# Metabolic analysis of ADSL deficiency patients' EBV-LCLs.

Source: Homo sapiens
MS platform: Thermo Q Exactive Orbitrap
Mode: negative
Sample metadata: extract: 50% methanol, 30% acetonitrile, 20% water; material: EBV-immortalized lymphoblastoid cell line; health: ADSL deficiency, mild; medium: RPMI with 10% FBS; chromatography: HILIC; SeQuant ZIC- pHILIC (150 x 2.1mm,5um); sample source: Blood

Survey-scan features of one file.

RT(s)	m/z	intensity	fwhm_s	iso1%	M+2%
785	209.030	6.6e4	21	-	-
785	281.003	5.4e4	36	-	-
785	130.059	4.3e4	11	-	-
786	73.030	4.6e5	28	-	-
786	236.024	2.0e5	9	-	-
786	125.900	1.9e5	5	-	-
786	543.936	9.9e4	13	-	-
786	140.966	8.7e4	13	-	-
786	122.994	6.7e4	13	-	-
786	252.491	5.5e4	13	-	-
786	141.019	5.4e4	40	-	-
786	346.995	5.3e4	20	-	-
788	116.929	5.2e5	13	-	-
788	274.873	4.5e5	23	-	-
788	88.988	3.3e5	37	-	-
788	352.851	9.9e4	24	-	-
788	177.092	9.5e4	171	-	-
788	163.025	7.8e4	33	-	-
788	275.872	7.1e4	20	-	-
788	139.040	6.2e4	30	-	-
788	228.921	5.8e4	14	-	-
788	284.911	5.1e4	9	-	-
788	565.918	4.7e4	6	-	-
789	263.476	3.4e5	23	-	-
789	744.086	2.9e5	11	31	-
789	625.948	1.0e5	25	-	-
789	293.534	6.0e4	8	-	-
789	219.142	5.0e4	13	-	-
789	72.993	4.7e4	30	-	-
789	217.036	4.5e4	26	-	-
789	221.031	4.3e4	31	-	-
790	402.012	3.5e5	19	-	-
790	588.076	2.0e5	9	-	-
790	527.974	1.5e5	25	-	-
790	219.187	1.1e5	329	-	-
790	545.969	6.0e4	14	-	-
790	176.896	5.9e4	19	-	-
790	166.041	5.2e4	49	-	-
790	145.014	4.8e4	8	-	-
790	207.051	4.5e4	44	-	-
